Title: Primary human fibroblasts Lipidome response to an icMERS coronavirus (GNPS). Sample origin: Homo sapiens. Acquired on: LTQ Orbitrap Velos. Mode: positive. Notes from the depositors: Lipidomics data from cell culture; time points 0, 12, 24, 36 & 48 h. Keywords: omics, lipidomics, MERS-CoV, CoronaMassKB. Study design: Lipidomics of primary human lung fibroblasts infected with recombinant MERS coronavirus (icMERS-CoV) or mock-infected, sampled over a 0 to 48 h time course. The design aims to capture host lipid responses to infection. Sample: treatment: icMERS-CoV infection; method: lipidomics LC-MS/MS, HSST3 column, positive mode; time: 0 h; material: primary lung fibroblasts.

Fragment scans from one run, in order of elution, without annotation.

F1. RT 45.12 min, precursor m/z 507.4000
strong (>30%): 489.4669 448.4828
medium (5-30%): 447.2596 490.4495 449.3708 329.4026 357.4014 433.3585 225.0713 253.2936

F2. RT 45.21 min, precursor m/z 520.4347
strong (>30%): 503.3740 502.5779
medium (5-30%): 447.4813 462.0491 484.4525 460.3079 439.3878 435.2018
weak (<5%): 474.3861 456.8578

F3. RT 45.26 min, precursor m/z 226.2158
strong (>30%): 167.1348 166.0713
medium (5-30%): 208.1508 86.1031 100.1187 150.0462 141.1633 209.0945 168.1833
weak (<5%): 136.1617

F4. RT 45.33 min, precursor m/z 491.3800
strong (>30%): 473.4460
medium (5-30%): 431.4668 474.4146 483.4881 447.4157 433.4151 455.5297 445.4890 449.0486 418.3849

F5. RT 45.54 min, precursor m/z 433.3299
strong (>30%): 98.9839
medium (5-30%): 149.0228 210.9495 208.9523
weak (<5%): 109.1008 123.1162 95.0857 137.1322 212.9455 316.3457

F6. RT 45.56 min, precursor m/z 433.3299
strong (>30%): 289.0744 275.0985 320.9202 322.9236 127.0395 141.0658 415.3575
medium (5-30%): 149.0000 85.0965 416.3646

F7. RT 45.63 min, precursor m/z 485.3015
strong (>30%): 425.2932 257.1066 149.0600 466.4957 239.1059 195.0989 109.1002 246.1010 308.9510 150.1264

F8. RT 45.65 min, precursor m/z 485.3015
strong (>30%): 467.4713 425.3125 468.3880
medium (5-30%): 427.4343 373.3966 426.4338 450.4260 353.3043 443.4216 477.1486

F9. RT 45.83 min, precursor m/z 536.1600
strong (>30%): 299.0607 281.0502 149.0444 415.0351
medium (5-30%): 344.9751 359.0272 167.0549 221.0835 223.0628 341.0164

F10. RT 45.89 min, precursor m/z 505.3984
strong (>30%): 497.0765 488.4854 445.3872 283.2600 475.8856 381.4492 309.1571 407.4658 379.4602 486.7997

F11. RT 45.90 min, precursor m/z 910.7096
strong (>30%): 283.0182 285.0226 284.0221
medium (5-30%): 650.5024 628.5234 111.0431 201.1112 241.2139 648.4969 286.0275

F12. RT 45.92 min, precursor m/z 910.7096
strong (>30%): 650.5829 649.6621 648.6906
medium (5-30%): 282.9850 651.4680 723.3320 893.6055 892.5066 284.9886 697.6703

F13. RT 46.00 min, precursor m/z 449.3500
strong (>30%): 291.1537 290.1790 141.1082 142.1399 289.1891 431.4676
medium (5-30%): 85.1095 309.2264 99.0769 308.2138

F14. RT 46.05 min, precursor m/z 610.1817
strong (>30%): 355.0687
medium (5-30%): 285.0085 221.0835 299.0606 149.0443 239.0940 281.0501 400.9834 415.0353 418.9940

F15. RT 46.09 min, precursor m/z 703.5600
strong (>30%): 184.0440
medium (5-30%): 185.0356 685.6436 186.0841 339.3226 686.5631
weak (<5%): 552.8669 572.1071 665.0558 573.4590

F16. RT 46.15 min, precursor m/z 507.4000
strong (>30%): 489.4641
medium (5-30%): 448.4181 407.4937 447.5163 471.4580 449.3804 490.4116 498.9433 225.0811 461.3828

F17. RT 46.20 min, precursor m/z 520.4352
strong (>30%): 503.3968 502.5527
medium (5-30%): 447.3912 484.5650 504.0424 485.3905 511.9622 408.3951 433.2691 460.4773

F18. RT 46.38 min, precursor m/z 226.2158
strong (>30%): 167.0927 166.1687
medium (5-30%): 208.1436 150.0257 209.1997 141.0816 123.1522 168.2194
weak (<5%): 193.1914 122.0807

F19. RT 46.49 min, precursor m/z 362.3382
strong (>30%): 345.1833 344.1691
medium (5-30%): 327.2536 99.0313 277.1512 221.2502 232.2252 298.7267 113.0978 97.1195

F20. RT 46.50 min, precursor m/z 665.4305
strong (>30%): 647.4207 591.3569 535.2960 497.2390 479.2325 541.4778
medium (5-30%): 419.3990 146.9814 184.0727 496.2667

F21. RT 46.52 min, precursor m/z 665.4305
strong (>30%): 647.5086 609.4055
medium (5-30%): 591.4630 541.5463
weak (<5%): 553.3790 648.5148 610.0573 630.7610

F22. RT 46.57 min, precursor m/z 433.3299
strong (>30%): 98.9840
medium (5-30%): 210.9494 208.9526 149.0230
weak (<5%): 109.1010 123.1162 320.9198 322.9165 97.1010 137.1327

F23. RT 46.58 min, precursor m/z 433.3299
strong (>30%): 275.1555 289.1299 127.0899 141.1249 320.9627 415.4255 322.9881
medium (5-30%): 85.0954 307.2179 416.3233

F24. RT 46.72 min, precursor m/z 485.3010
strong (>30%): 467.5086 468.4564 425.3315
medium (5-30%): 427.4062 476.8977 359.3521 429.4369 441.3974 449.5194 295.3048

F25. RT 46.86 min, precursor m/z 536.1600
strong (>30%): 299.0607 281.0501 149.0444 415.0351
medium (5-30%): 344.9752 359.0273 167.0548 221.0835 223.0627 341.0165

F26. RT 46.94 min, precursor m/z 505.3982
strong (>30%): 487.5039
medium (5-30%): 497.0748 281.1156 488.3886 431.5048 445.7142 417.2343 474.1934 283.2160 448.4715

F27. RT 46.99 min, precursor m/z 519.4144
strong (>30%): 501.5023 463.3374
medium (5-30%): 502.4003 474.6589 461.4455 483.5510 459.5176 419.2575 473.4152 475.4606

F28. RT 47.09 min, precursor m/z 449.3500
strong (>30%): 290.1704 291.1367 141.0637 142.0741 289.1185 431.3991
medium (5-30%): 309.1802 85.0750 308.1781 99.0835

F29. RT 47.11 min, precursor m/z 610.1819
strong (>30%): 355.0691
medium (5-30%): 285.0089 221.0838 299.0608 149.0445 239.0942 281.0503 400.9837 415.0355 418.9942

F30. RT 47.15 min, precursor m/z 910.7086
strong (>30%): 816.3357 802.0576 702.2249 788.2554 892.7843 825.7546 255.2671 283.2272 830.1895 893.7820

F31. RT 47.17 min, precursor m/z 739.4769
strong (>30%): 680.5331
medium (5-30%): 184.0615 721.6838 556.5649 679.5519 641.6055 185.0189 681.4736 339.2604 608.8123

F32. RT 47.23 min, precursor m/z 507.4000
strong (>30%): 489.4526
medium (5-30%): 462.4439 448.4465 407.1795 447.4371 490.3875 449.3275 461.4784 357.2140 498.8600

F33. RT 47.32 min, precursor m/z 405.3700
strong (>30%): 293.2519
medium (5-30%): 387.3421 294.2540 388.2009 348.3586
weak (<5%): 167.0535 369.2741 289.2473 247.1534 377.3459

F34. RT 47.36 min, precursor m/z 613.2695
strong (>30%): 596.3059 239.1896
medium (5-30%): 339.9982 595.6300 358.0509 356.0713 357.0475 594.4878
weak (<5%): 355.0830 327.3345

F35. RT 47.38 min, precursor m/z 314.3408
strong (>30%): 296.3462
medium (5-30%): 297.3524
weak (<5%): 226.2276

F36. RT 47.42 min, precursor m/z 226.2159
strong (>30%): 167.1236 166.0890
medium (5-30%): 86.1072 150.0941 208.1809 209.1567 100.1152 141.1438 168.0143 123.1004

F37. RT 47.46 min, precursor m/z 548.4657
strong (>30%): 530.5392 531.5228
medium (5-30%): 513.5670 490.5675 489.3495 461.3184 539.9866 529.6976 505.5250 463.1783

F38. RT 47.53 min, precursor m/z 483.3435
strong (>30%): 465.3890 466.4099 423.3898 329.1749 464.4943
medium (5-30%): 343.3210 474.9164 330.2931 353.2426 323.1659

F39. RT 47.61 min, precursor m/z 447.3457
strong (>30%): 289.0959 141.0893
medium (5-30%): 307.1635 85.0927 99.0720 148.9911
weak (<5%): 429.3969 167.0115 289.8630 431.1382

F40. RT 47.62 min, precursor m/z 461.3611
strong (>30%): 141.0435 289.1446 307.1488 303.0885 155.0884 321.2224 99.0768 85.0790
medium (5-30%): 83.0835 443.4238

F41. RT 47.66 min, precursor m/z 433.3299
strong (>30%): 98.9840
medium (5-30%): 149.0229 210.9499
weak (<5%): 208.9523 123.1166 95.0855 109.1009 135.1165 137.1315 121.1008

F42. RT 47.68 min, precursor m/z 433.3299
strong (>30%): 275.1148 320.9271 322.9774 289.1980 141.0915 127.1296 415.4062 293.1856 85.1034 307.2921

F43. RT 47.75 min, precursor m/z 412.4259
strong (>30%): 394.4458 395.3869 301.1815 377.4409
medium (5-30%): 354.2889 366.4238 342.4225 325.0441 367.3742 299.2376

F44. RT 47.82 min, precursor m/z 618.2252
strong (>30%): 600.5634 601.4731 599.6623 558.5924
medium (5-30%): 559.5661 560.4189 582.5623 506.4034 583.7010 573.6813

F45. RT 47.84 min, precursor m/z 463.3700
strong (>30%): 445.3477 446.1774 291.1540 141.0994 290.2078 304.1990 305.2558
medium (5-30%): 142.1399 155.0610 308.1974

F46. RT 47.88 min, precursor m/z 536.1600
strong (>30%): 299.0608 281.0503 149.0444 415.0352
medium (5-30%): 344.9753 359.0273 167.0549 221.0837 223.0628 341.0168

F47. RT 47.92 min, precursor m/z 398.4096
strong (>30%): 299.1589 370.4166 380.3573 381.2869
medium (5-30%): 199.0829 338.2315 353.3839 363.4280 298.2921 267.0928

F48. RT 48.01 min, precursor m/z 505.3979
strong (>30%): 487.5848
medium (5-30%): 496.9940 445.4026 283.1708 488.4698 447.4232 449.4217 431.4519 281.2059 469.4815

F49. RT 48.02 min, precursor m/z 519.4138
strong (>30%): 501.4691
medium (5-30%): 502.2900 461.4631 473.3895 459.1697 483.5333 463.4557 503.2619 484.4424 475.5120

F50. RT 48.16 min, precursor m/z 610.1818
strong (>30%): 355.0686 285.0085
medium (5-30%): 221.0835 299.0606 149.0443 239.0939 281.0501 400.9832 415.0346 418.9936

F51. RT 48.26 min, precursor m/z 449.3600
strong (>30%): 291.1684 431.4065 290.1774 141.0771 142.1533 289.1360 309.2654
medium (5-30%): 85.0744 99.1221 308.2543

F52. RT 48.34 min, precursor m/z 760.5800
strong (>30%): 184.0666 575.6191
medium (5-30%): 505.2093 281.0852 742.5861 743.5660 504.2723 283.1351 282.0895
weak (<5%): 431.1501

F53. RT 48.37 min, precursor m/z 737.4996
strong (>30%): 184.0727
medium (5-30%): 596.4735 185.0762 171.1375 227.1984 255.2312
weak (<5%): 219.8264 311.2930 325.2301 278.7372

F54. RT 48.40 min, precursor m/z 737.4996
strong (>30%): 596.5288 719.5481
medium (5-30%): 184.0692 639.6075 679.6820 720.7810 595.7056 677.6188 311.3555 678.6580

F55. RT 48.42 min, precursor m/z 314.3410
strong (>30%): 314.3432 296.2978
medium (5-30%): 297.1489 214.1620
weak (<5%): 272.2411 194.2301 286.2703 206.0974

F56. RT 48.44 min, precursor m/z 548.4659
strong (>30%): 530.5419 531.4917
medium (5-30%): 513.0190 461.3890 489.4842 488.5335 490.4947 485.5375 486.5124 462.7290

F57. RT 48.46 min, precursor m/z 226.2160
strong (>30%): 167.1407 166.1462 150.1314
medium (5-30%): 208.1874 86.1076 209.2156 141.1258 168.2119 184.1664 123.1637

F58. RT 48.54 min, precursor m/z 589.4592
strong (>30%): 571.5522 531.4803
medium (5-30%): 570.7516 529.6343 572.4199 469.5175 501.5194 515.5892 477.5022 533.3709

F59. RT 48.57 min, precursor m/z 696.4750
strong (>30%): 363.1699 584.3187 364.1742 528.2571 221.1528 420.2356 311.2928 222.1550 527.2523 640.3795

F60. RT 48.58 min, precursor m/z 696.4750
strong (>30%): 679.4731
medium (5-30%): 640.4771 648.6045
weak (<5%): 680.1663 639.5063 584.4644 476.3527 633.5966 420.3474 475.5057
